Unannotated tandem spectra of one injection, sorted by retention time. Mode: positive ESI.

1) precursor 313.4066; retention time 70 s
237.884 (999)
222.080 (673)
257.179 (654)
272.147 (576)
109.150 (530)
123.135 (514)
149.147 (462)
137.055 (460)
297.242 (372)
268.084 (366)
227.086 (342)
168.178 (341)
243.127 (296)
210.021 (265)
162.053 (258)
296.085 (253)
239.273 (251)
215.147 (240)
249.022 (231)
279.303 (228)
149.959 (194)
238.897 (189)
294.928 (185)
277.990 (172)
228.272 (164)
223.021 (162)
211.061 (153)
224.021 (146)
295.124 (110)
271.147 (74)
225.272 (70)
277.052 (67)
267.296 (58)
172.111 (38)

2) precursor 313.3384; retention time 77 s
223.057 (999)
222.206 (910)
109.123 (838)
257.178 (498)
297.299 (475)
123.087 (457)
296.304 (455)
237.890 (423)
295.100 (397)
277.147 (369)
244.210 (342)
199.178 (319)
294.084 (309)
172.193 (300)
221.116 (289)
163.053 (272)
174.022 (267)
173.022 (264)
221.948 (262)
167.085 (236)
225.022 (205)
270.203 (196)
296.866 (187)
137.172 (168)
228.091 (157)
136.083 (154)
231.145 (148)
253.024 (145)
255.927 (137)
211.171 (136)
294.284 (135)
267.128 (132)
215.115 (130)
161.085 (129)
251.929 (117)
245.897 (105)

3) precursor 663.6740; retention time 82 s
607.286 (999)
551.229 (553)
552.268 (474)
495.239 (183)
608.291 (118)
553.214 (88)
496.234 (84)
644.031 (75)
336.014 (56)
626.897 (55)
647.117 (53)
633.779 (45)
602.135 (41)
334.278 (39)
497.174 (38)
336.236 (35)
396.281 (34)
661.460 (34)
496.430 (32)
334.053 (32)

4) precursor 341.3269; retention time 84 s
123.104 (999)
266.022 (892)
229.026 (720)
325.008 (675)
322.045 (660)
293.085 (655)
295.303 (589)
249.240 (566)
165.053 (559)
139.022 (474)
153.970 (464)
279.995 (457)
328.022 (452)
326.022 (448)
323.359 (443)
322.268 (438)
149.147 (426)
109.138 (392)
302.115 (365)
319.304 (357)
300.988 (353)
241.177 (340)
265.224 (335)
163.113 (305)
267.169 (284)
124.962 (269)
142.911 (260)
178.207 (248)
313.115 (219)
193.176 (206)
260.708 (191)
227.083 (177)
326.801 (176)
185.176 (139)
242.923 (122)
285.145 (120)

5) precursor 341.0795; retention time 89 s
293.991 (999)
282.264 (817)
322.087 (792)
323.930 (781)
253.936 (733)
180.991 (483)
164.053 (456)
265.326 (450)
294.929 (436)
298.335 (435)
257.272 (360)
157.084 (334)
321.022 (332)
322.928 (324)
245.241 (321)
189.053 (293)
324.865 (286)
109.143 (267)
281.084 (257)
239.959 (228)
295.312 (222)
111.145 (187)
297.926 (163)
333.754 (159)
151.052 (146)
225.171 (128)
248.208 (117)
324.097 (114)
133.177 (113)
296.114 (104)
122.958 (98)
167.114 (93)
227.240 (87)
266.142 (65)
268.030 (39)

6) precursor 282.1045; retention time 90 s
247.206 (999)
180.005 (556)
265.212 (554)
245.160 (416)
121.109 (266)
263.077 (242)
180.223 (234)
109.125 (176)
263.279 (157)
124.106 (146)
149.137 (144)
181.053 (134)
124.928 (132)
148.000 (132)
163.102 (125)
193.210 (109)
233.835 (104)
174.972 (102)
153.054 (101)
211.084 (98)
115.149 (88)
235.196 (86)
218.928 (82)
126.084 (81)
248.053 (81)
151.059 (80)
279.803 (75)
145.018 (74)
261.957 (72)
225.022 (65)
230.022 (65)
191.093 (63)
184.147 (60)
178.991 (57)
155.147 (57)
114.115 (51)

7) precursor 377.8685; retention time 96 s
251.113 (999)
252.162 (711)
159.161 (514)
155.051 (369)
198.122 (301)
260.710 (288)
171.054 (287)
157.051 (250)
293.085 (243)
209.101 (229)
253.070 (210)
359.197 (179)
250.209 (178)
201.022 (172)
172.055 (169)
323.054 (167)
199.221 (159)
361.161 (159)
234.969 (157)
182.990 (155)
155.922 (148)
341.397 (143)
183.959 (143)
196.040 (142)
251.225 (141)
298.936 (138)
274.022 (126)
239.053 (117)
191.085 (116)
333.209 (115)
173.032 (105)
129.022 (103)
245.128 (101)
177.116 (101)
223.146 (98)
262.929 (97)

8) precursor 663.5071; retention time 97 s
607.314 (999)
551.242 (916)
495.213 (497)
608.291 (309)
552.264 (238)
496.213 (221)
549.175 (133)
551.866 (100)
440.239 (92)
598.783 (88)
383.459 (85)
644.014 (84)
599.750 (81)
626.554 (80)
624.803 (77)
609.331 (77)
607.612 (75)
552.968 (66)
606.210 (65)
600.151 (57)
619.272 (55)
308.085 (55)
646.662 (54)
402.772 (44)
497.246 (43)
640.342 (41)
334.147 (41)
590.300 (38)
516.272 (37)
482.991 (36)
337.147 (36)
592.491 (35)
607.905 (33)
354.147 (33)
573.053 (33)

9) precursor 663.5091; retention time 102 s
551.268 (999)
607.288 (950)
552.320 (385)
495.323 (336)
608.211 (246)
526.783 (112)
496.275 (103)
615.818 (103)
607.651 (102)
336.094 (101)
549.224 (79)
606.587 (79)
577.149 (73)
337.054 (70)
497.322 (68)
569.773 (65)
625.856 (62)
378.178 (59)
579.398 (58)
618.037 (56)
572.241 (54)
645.208 (51)
336.260 (49)
495.022 (48)
383.115 (46)
599.983 (44)
553.897 (43)
439.116 (43)
374.117 (42)
635.827 (40)
351.788 (40)
334.022 (39)
449.179 (38)
601.681 (36)
420.991 (36)
649.242 (35)

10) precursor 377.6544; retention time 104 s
251.102 (999)
157.112 (617)
249.109 (399)
159.098 (338)
171.085 (252)
252.181 (220)
199.182 (215)
185.080 (202)
255.273 (202)
168.955 (179)
253.178 (177)
280.303 (157)
307.265 (146)
263.087 (140)
347.928 (140)
295.139 (137)
143.112 (134)
250.148 (132)
145.039 (130)
297.189 (124)
361.233 (120)
239.100 (118)
197.222 (117)
279.157 (116)
293.234 (112)
196.116 (95)
306.162 (93)
252.930 (92)
211.240 (89)
335.103 (88)
140.991 (87)
355.428 (83)
293.004 (80)
171.971 (76)
267.123 (72)
300.959 (71)

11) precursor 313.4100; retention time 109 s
298.090 (999)
123.146 (712)
295.115 (451)
165.085 (432)
131.110 (420)
294.275 (349)
297.303 (349)
151.991 (345)
110.905 (325)
111.058 (229)
238.791 (220)
137.152 (184)
267.193 (175)
311.241 (156)
139.020 (148)
257.138 (135)
268.178 (122)
294.083 (117)
137.990 (104)
145.986 (99)
198.959 (97)
178.802 (94)
133.146 (83)
178.997 (72)
221.989 (66)
109.018 (60)

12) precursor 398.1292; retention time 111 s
310.107 (999)
379.321 (614)
350.981 (597)
271.084 (584)
111.053 (571)
312.060 (567)
378.374 (537)
302.897 (514)
364.255 (443)
292.022 (423)
253.060 (419)
236.866 (388)
269.196 (369)
363.153 (362)
289.084 (334)
254.242 (316)
364.075 (307)
337.256 (305)
203.133 (297)
320.147 (296)
379.717 (286)
309.730 (280)
340.022 (279)
296.991 (274)
159.127 (251)
273.116 (251)
161.209 (231)
384.272 (215)
241.147 (204)
339.242 (201)
266.084 (200)
272.241 (200)
354.147 (194)
253.897 (190)
199.101 (168)
125.084 (156)

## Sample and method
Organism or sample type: Fungi
MS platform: amaZon X
Preparation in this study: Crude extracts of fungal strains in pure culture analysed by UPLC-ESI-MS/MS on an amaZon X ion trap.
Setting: root endosphere isolate
Method: UPLC-ESI-MS/MS, amaZon X
Material: crude extract of pure fungal culture
Study: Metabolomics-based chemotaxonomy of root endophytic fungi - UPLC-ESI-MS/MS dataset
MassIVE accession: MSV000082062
